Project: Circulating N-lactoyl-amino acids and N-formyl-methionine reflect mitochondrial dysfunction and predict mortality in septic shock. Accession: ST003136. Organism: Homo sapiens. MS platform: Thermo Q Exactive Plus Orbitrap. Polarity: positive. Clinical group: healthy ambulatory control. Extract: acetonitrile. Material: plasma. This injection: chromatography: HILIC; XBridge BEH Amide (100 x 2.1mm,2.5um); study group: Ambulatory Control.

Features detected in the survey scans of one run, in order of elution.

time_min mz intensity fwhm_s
3.21 152.022 5.9e5 11
3.21 80.049 4.0e5 18
3.21 370.172 3.6e5 8
3.21 274.201 3.4e5 11
3.21 193.163 2.7e5 5
3.21 490.207 2.2e5 15
3.21 227.164 1.8e5 8
3.23 86.071 3.6e5 7
3.23 226.082 1.2e5 14
3.23 297.123 7.8e4 8
3.23 71.179 6.1e4 12
3.25 213.135 1.8e5 7
3.27 339.141 4.2e5 9
3.27 114.734 4.0e5 12
3.27 124.087 4.0e5 101
3.27 113.405 3.8e5 11
3.27 258.108 3.1e5 9
3.27 302.196 2.9e5 7
3.27 603.266 2.5e5 9
3.29 371.167 4.1e5 8
3.29 99.043 2.5e5 12
3.29 114.733 1.9e5 9
3.29 610.248 1.8e5 11
3.29 208.133 1.2e5 11
3.29 300.156 1.1e5 11
3.29 104.107 9.4e4 17
3.29 71.048 8.9e4 12
3.31 112.050 3.7e5 12
3.31 279.131 1.8e5 8
3.31 155.093 1.7e5 12
3.31 79.228 9.9e4 6
3.33 280.154 5.1e5 12
3.33 284.186 2.7e5 13
3.33 102.066 5.5e4 13
3.37 114.094 3.0e5 14
3.37 96.044 7.7e4 11
3.37 79.449 7.3e4 8
3.39 330.227 2.0e5 13
3.39 114.108 1.9e5 6
3.39 174.149 1.5e5 6
